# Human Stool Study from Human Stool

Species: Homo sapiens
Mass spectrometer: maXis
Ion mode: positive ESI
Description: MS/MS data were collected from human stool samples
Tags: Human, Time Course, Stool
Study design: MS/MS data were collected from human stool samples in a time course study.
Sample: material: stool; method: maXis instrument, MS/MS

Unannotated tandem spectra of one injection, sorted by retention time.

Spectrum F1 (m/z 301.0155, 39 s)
strong (>30%): 186.090 185.082 221.058
medium (5-30%): 204.033 108.069 223.056 107.062 219.043 187.093 222.058 169.064 206.028
weak (<5%): 159.078

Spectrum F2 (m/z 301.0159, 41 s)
strong (>30%): 186.090 221.059 185.082
medium (5-30%): 223.055 108.069 204.032 107.061 219.042 187.095 222.061 169.063 206.031
weak (<5%): 170.070

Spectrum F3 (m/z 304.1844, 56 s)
strong (>30%): 186.090 159.114 185.085 223.056 187.094 108.069 221.064 145.096
medium (5-30%): 206.033 114.088 180.964 110.073 107.062 245.122 222.061 141.111 160.087 302.143 173.074 185.160 100.076 185.795 136.080 98.096 163.159 130.110 207.109 235.186

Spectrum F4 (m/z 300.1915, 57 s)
strong (>30%): 186.090 221.058 185.083
medium (5-30%): 108.069 223.056 204.030 169.063 187.096 222.065 159.077 107.062 184.076 171.070 188.113 168.057 283.134 219.044 157.075 185.164 109.070 146.069 183.152 229.149 158.096 235.997 210.118 158.070 120.083

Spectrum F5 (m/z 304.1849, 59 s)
strong (>30%): 186.089 223.055 159.113
medium (5-30%): 187.093 221.060 145.096 152.102 222.058 185.086 206.034 108.069 194.938 107.061 130.101 134.064 185.167 100.076 160.114 129.105 284.151 175.084 258.147 151.072 131.107 184.074 167.051 183.090 289.115

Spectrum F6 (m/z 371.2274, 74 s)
strong (>30%): 187.109
medium (5-30%): 129.098 188.112 157.136 130.055 57.928 190.136 266.898 355.195 123.090 166.094 135.120 158.162 199.180 255.017 319.079 160.123 185.121 282.124 148.120 214.194 297.122 139.030 159.093 101.067 158.134 163.082 196.041

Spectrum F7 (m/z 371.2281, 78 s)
strong (>30%): 187.108
medium (5-30%): 157.133 203.106 188.108 359.253 185.130 130.050 115.021 129.104 234.044 223.955 199.095 332.203 77.008 102.060 195.110 119.081 198.063 198.972 106.037 143.087 261.152 265.053 312.935 121.997 142.984 216.850 294.084

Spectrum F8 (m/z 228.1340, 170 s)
strong (>30%): 143.073 158.097 183.093 130.067 168.080 156.081 142.065
medium (5-30%): 188.070 118.064 170.096 115.055 145.929 154.064 169.093 184.093 103.053 146.063 144.075 140.004 157.088 196.072 199.072 172.017 97.992 132.079 136.081 111.090 182.085

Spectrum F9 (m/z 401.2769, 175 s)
strong (>30%): 185.166 171.149 173.091 213.159
medium (5-30%): 120.082 173.126 399.196 129.101 184.100 186.170 189.122 209.087 203.141 136.078 145.096 279.128 223.078 157.131 211.038 212.075 253.036 273.135 216.127 378.669 177.157 187.145 200.134 213.058

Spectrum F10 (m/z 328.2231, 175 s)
strong (>30%): 215.139
medium (5-30%): 129.103 136.078 110.070 326.256 195.085 140.109 254.151 254.021 186.061 324.237 211.150 236.083 164.110 112.077 297.095 217.080 311.140 136.053 183.117 231.028 171.116 185.105 212.988 153.064 169.135 310.152 326.198

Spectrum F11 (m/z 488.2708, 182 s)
strong (>30%): 143.118 171.115
medium (5-30%): 144.121 201.121 110.073 215.138 301.158 254.151 316.149 189.124 187.076 173.093 314.137 132.100 331.209 399.070 347.175 266.050 187.106 372.227 186.093 188.921 295.770 304.158 257.097 391.147 116.087 191.091

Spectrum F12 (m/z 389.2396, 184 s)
strong (>30%): 173.129
medium (5-30%): 136.077 129.101 128.105 132.103 201.126 143.122 146.061 149.025 189.122 309.164 110.067 223.156 185.125 127.091 187.135 216.102 194.120 279.200 288.188 277.055 135.074 387.165 150.001 318.217 185.064 227.111 203.095

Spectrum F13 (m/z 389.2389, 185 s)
strong (>30%): 173.128
medium (5-30%): 189.122 136.075 120.081 157.131 232.106 154.030 189.088 173.046 128.107 201.119 387.159 99.105 167.107 143.124 237.091 238.096 298.292 157.094 329.214 170.854 183.098 150.062 186.120 335.221 142.011 171.122 229.090

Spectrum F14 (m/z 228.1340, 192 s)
strong (>30%): 181.075 199.087 154.066
medium (5-30%): 110.071 130.066 182.083 209.067 200.088 184.038 169.073 178.140 93.071 137.013 180.907 184.087 73.875 115.937 141.021 126.053 167.105 120.083 159.054 177.120 185.048 212.116 107.077 131.082 133.972

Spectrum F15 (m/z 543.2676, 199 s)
strong (>30%): 279.133 110.073
medium (5-30%): 336.203 439.163 280.138 195.086 421.142 494.264 510.192 324.130 318.198 281.127 244.129 237.137 482.203 129.098 322.154 363.128 306.121 440.158 433.184 451.194 183.145 302.096 111.075 134.064 182.083 476.209

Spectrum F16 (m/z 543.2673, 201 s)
strong (>30%): 279.133 110.072
medium (5-30%): 336.203 439.158 280.136 510.193 195.088 393.225 237.137 324.130 337.206 482.200 440.163 522.261 182.081 511.195 302.099
weak (<5%): 322.149 318.198 292.216 492.187 171.153 294.153

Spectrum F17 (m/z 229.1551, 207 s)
strong (>30%): 181.076 199.087 154.065 182.079
medium (5-30%): 200.092 127.055 179.057 153.058 183.084 155.065 209.069 211.124 110.072 128.054 149.092 145.067 156.068 145.018 157.993 180.064 227.102 117.965 213.098 147.116 184.862 216.031 227.079 117.075

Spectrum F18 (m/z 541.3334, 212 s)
strong (>30%): 229.155 185.129
medium (5-30%): 101.072 157.134 313.187 339.202 181.096 230.159 136.078 209.093 242.150 185.170 132.102 183.152 202.158 539.236 137.070 285.194 186.129 340.196 184.071 180.114 237.119 276.147 410.231 309.998 231.215 472.123

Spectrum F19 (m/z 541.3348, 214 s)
strong (>30%): 229.155 157.135 101.073
medium (5-30%): 181.098 339.202 313.185 209.093 130.049 185.129 136.078 336.204 208.107 385.204 257.140 225.134 230.158 324.187 340.192 242.152 314.195 132.101 120.081 137.081 215.145 377.159 524.299 180.111 258.137

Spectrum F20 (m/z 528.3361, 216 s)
strong (>30%): 203.102 200.139 185.166 213.161 228.133 156.010 229.150 187.107
medium (5-30%): 141.101 301.106 183.109 248.123 129.101 215.144 157.134 214.165 217.116 173.126 204.107 136.078 130.065 143.121 203.132 185.123 108.044 101.074 201.138 285.019

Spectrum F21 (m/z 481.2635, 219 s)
strong (>30%): 481.262
medium (5-30%): 136.079 129.102 156.010 157.132 200.124 378.994 478.194 236.111 120.082 285.019 337.700 250.146 191.991 359.253 360.982 358.141 121.063 228.133 279.175 121.081 239.999 156.104 162.096 279.211 314.105 376.989 140.092

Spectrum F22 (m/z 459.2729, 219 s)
strong (>30%): 215.139 283.095 169.134
medium (5-30%): 216.143 173.076 371.114 325.108 229.116 217.137 155.119 171.076 108.048 129.100 234.129 425.119 116.075 228.136 159.090 216.101 311.093 171.117 346.198 201.129 112.085 136.077 229.159 132.104 157.136

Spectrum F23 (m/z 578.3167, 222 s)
strong (>30%): 279.133
medium (5-30%): 282.180 183.112 280.136 201.124 173.126 215.138 184.120 197.124 156.010 229.162 560.259
weak (<5%): 378.199 182.084 187.108 242.144 120.082 386.219 227.178 576.266 426.119 228.139 285.137

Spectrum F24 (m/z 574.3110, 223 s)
strong (>30%): 279.133 156.011 287.017 285.021 185.164
medium (5-30%): 385.217 286.025 120.082 284.164 129.100 132.102 157.014 158.102 213.160 92.052 282.112 243.140 201.124 108.044 183.112 344.188 386.226 197.129 158.009 229.096 110.072 187.140 228.133

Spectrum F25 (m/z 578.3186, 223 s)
strong (>30%): 279.133
medium (5-30%): 183.112 201.123 280.136 231.110 383.040 174.129 156.009 233.122 374.190 197.129 299.162 120.081 187.110 287.020 173.127 173.093 234.123 300.124 397.244 136.078 182.079 229.149 289.740 306.994
weak (<5%): 215.141 378.196 129.104

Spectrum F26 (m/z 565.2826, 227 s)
strong (>30%): 565.285
medium (5-30%): 285.016 215.139 156.011 255.112 319.125 251.110 301.038 197.128 187.142 143.086 429.133 231.112 281.112 464.713 166.089 409.096 136.074
weak (<5%): 98.024 186.164 207.102 335.093 373.075 182.112 263.079 254.156 297.123 457.263

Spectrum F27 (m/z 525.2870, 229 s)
strong (>30%): 525.288
medium (5-30%): 229.154 136.076 215.141 230.158 129.099 243.128
weak (<5%): 110.071 228.131 98.061 201.124 271.106 295.168 143.117 211.055 120.081 132.079 159.093 311.161 200.143 251.179 173.128 295.132 279.137 457.280 244.089 478.141 350.137

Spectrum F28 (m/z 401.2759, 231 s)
strong (>30%): 143.118 171.111
medium (5-30%): 229.155 136.079 120.083 185.168 129.104 231.170 219.151 159.095 284.196 140.068 339.172 141.104 399.236 162.093 125.070 171.079 139.087 230.162 137.062 243.108 266.139 267.119 222.128 309.122 358.985 133.061

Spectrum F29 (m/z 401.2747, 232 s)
strong (>30%): 143.118 229.154
medium (5-30%): 171.112 231.168 230.157 120.082 166.092 185.163 156.079 304.150 201.125 268.174 159.093 266.137 399.326 126.052 173.136 184.154 221.102 316.192 129.105 115.090 119.054 136.077 199.176 141.103 329.140 117.065

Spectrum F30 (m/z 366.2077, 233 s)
strong (>30%): 207.113 120.081
medium (5-30%): 144.081 162.091 208.117 253.168 173.127 235.104 279.167 279.121 302.144 129.104 145.081 185.098 159.096 263.136 91.056 156.100 121.084 161.081
weak (<5%): 337.156 181.098 289.146 103.055 259.080 217.097 236.139 108.043

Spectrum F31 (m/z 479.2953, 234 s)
strong (>30%): 120.082 129.101 187.106 136.076 279.167
medium (5-30%): 173.130 362.172 233.154 201.086 215.135 229.154 187.142 221.127 286.110 413.224 241.189 284.159 421.147 460.230 234.165 158.098 290.101 197.131 165.106 322.072 105.077 270.194 319.136

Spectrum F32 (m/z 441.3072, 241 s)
strong (>30%): 215.139 199.179 229.155
medium (5-30%): 136.076 120.082 116.070 422.159 323.095 227.176 230.156 216.145 199.075 129.102 173.123 133.099 185.163 187.149 211.137 227.105 308.188 270.119 140.073 359.204 209.062 210.111 121.086 217.153 242.090

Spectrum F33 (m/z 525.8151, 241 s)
strong (>30%): 229.157 173.127 215.141 199.109 227.103 230.156 425.757
medium (5-30%): 325.187 129.103 136.078 228.166 187.107 201.125 110.069 137.082 195.111 312.133 187.148 183.151 326.170 468.721 185.161 218.049 509.201 249.175 226.147 524.113 280.161

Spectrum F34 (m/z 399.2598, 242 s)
strong (>30%): 229.154 143.118
medium (5-30%): 183.149 129.102 136.075 151.040 199.182 186.125 223.100 171.116 120.084 231.168 237.134 314.131 123.043 162.053 315.111 96.046 215.141 166.080 189.120 157.103 266.133 177.087 269.932 351.173 243.133 340.941

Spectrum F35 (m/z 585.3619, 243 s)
strong (>30%): 284.197 203.103 171.114
medium (5-30%): 187.108 355.268 239.174 383.265 143.118 185.167 193.099 204.110 136.073 244.139 130.080 284.138 285.199 167.077 149.058 173.055 230.150 303.171 169.132 384.271 145.065 279.135 247.140 173.124 270.108

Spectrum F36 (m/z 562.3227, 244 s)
strong (>30%): 215.140 120.081 302.169
medium (5-30%): 185.091 233.163 157.097 261.158 201.122 235.107 229.155 284.162 348.195 167.082 303.175 216.142 312.151 169.133 304.165 259.135 129.102 203.108 207.113 208.113 183.112 321.134 544.298 516.292 155.075

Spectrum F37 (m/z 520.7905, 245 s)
strong (>30%): 187.106 136.076 458.199
medium (5-30%): 201.121 120.082 129.104 442.173 213.090 441.173 166.089 383.155 200.140 251.102 360.206 177.102 342.249 270.184 459.199 198.091 374.097 447.185 399.161 241.127 425.243 173.126 215.127 195.087 312.085

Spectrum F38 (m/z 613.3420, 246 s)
strong (>30%): 613.341
medium (5-30%): 199.182
weak (<5%): 250.152 159.090 227.101 270.102 120.083 136.078 187.106 357.124 169.095 215.141 296.209 216.151 314.177 467.232 464.218 129.102 209.136 418.209 217.087 243.143 159.073 298.117 359.106 300.156 217.140 392.066

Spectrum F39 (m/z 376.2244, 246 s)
strong (>30%): 120.082 217.137
medium (5-30%): 172.115 229.156 169.134 187.084 136.074 121.084 233.169 198.132 185.163 331.215 261.162 132.080 155.114 166.061 254.156 218.145 237.116 251.159 218.150 346.254 124.117 353.179 176.040 263.134 165.045 182.016

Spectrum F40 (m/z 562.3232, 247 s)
strong (>30%): 215.139 229.154 136.080 187.145 185.164
medium (5-30%): 203.106 185.091 217.134 321.134 233.163 273.083 177.100 252.081 133.069 171.112 120.080 318.175 129.104 173.092 228.132 205.099 230.154 173.131 261.160 159.092 302.170 560.181 309.148

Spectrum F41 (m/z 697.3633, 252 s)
strong (>30%): 697.362
medium (5-30%): 457.253 137.078 212.151 136.074 247.075 164.070 187.100 388.187 230.132 598.621 334.879 617.037 401.231 411.130 455.531 563.442
weak (<5%): 120.081 417.007 128.073 212.079 514.339 545.244 577.294 406.174 666.329 182.081 195.114

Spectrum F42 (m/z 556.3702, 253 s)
strong (>30%): 217.118 227.176 199.180
medium (5-30%): 229.155 136.078 218.124 120.081 340.260 312.138 245.107 110.071 230.154 169.134 172.114 416.151 229.112 167.080 329.204 159.118 215.145 179.131 183.147 211.148 352.198 379.081 183.151 376.169 271.136

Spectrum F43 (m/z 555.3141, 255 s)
strong (>30%): 229.155
medium (5-30%): 227.175 217.116 199.182 120.080 230.157 330.204 129.104 284.125 187.107 240.136 166.089 155.082 301.156 183.148 228.135 211.113 182.080 136.073 127.089 355.159 231.173 244.135 276.128 200.141 412.184 341.211 213.158

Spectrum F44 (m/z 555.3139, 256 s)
strong (>30%): 229.154
medium (5-30%): 217.117 199.180 227.173 127.085 129.099 188.109 136.077 244.125 215.140 227.097 181.102 164.069 395.156 183.152 156.077 355.164 284.128 340.262 155.083 228.138 201.115 230.113 230.156 330.194 511.257 261.151 541.262

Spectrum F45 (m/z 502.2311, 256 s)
strong (>30%): 229.153 309.142
medium (5-30%): 229.064 159.060 230.155 167.083 155.082 129.105 120.079 241.084 326.115 301.151 371.172 281.153 195.077 219.131 159.091 211.127 224.141 310.142 171.113 173.126 185.133 308.164 230.103 267.139 256.074 485.211

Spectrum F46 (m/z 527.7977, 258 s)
strong (>30%): 187.108 458.201 441.171
medium (5-30%): 242.150 136.076 143.121 171.114 120.080 171.149 183.149 188.110 229.152 386.213 344.134 241.126 369.191 203.136 290.140 173.127 188.073 201.086 242.182 381.143 262.116 132.101 235.108 223.114 189.119

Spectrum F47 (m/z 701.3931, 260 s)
strong (>30%): 701.394
weak (<5%): 210.066 258.146 406.126 379.153 243.134 215.132 363.147 424.328 291.078 354.154 644.022 187.112 285.163 129.104 486.315 389.170 438.004 627.224 454.220 159.089 417.014 133.102 248.999 344.255 512.545 216.130 261.156

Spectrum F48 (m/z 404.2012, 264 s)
strong (>30%): 404.200
medium (5-30%): 217.097 130.070 129.104 348.166 347.172 233.063 319.216 305.150 393.220 402.149 227.108 257.043 263.145 113.066 145.026 122.091 200.140 245.088 270.180 311.151 185.105 129.072 205.051 120.081 193.058 273.099 307.093

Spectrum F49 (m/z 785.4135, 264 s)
strong (>30%): 785.414
medium (5-30%): 215.139
weak (<5%): 553.150 135.033 442.812 157.044 229.156 263.141 495.291 389.194 765.462 614.772 163.128 424.091 642.233 425.705 535.224 579.066 626.891 342.043 647.558 180.111 274.115 343.161 485.768 155.067 473.133 482.182

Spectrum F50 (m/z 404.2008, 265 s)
strong (>30%): 404.199 305.165 261.105 201.128 108.087
medium (5-30%): 253.093 163.028 156.072 266.160 391.195 120.083 233.067 172.116 239.079 344.229 297.115 281.143 138.092 276.121 346.190 218.067 249.084 209.055 133.067 137.068 317.231 199.109 359.331

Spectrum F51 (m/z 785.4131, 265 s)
strong (>30%): 785.413
medium (5-30%): 408.762 380.664 551.706 558.285 120.087 446.072 260.191 326.161 410.182 598.765 198.089 520.174 119.088 162.877 283.086 399.949 435.725 135.072 201.126 215.130 340.944 610.353 110.074 399.098 494.751 769.421 623.282
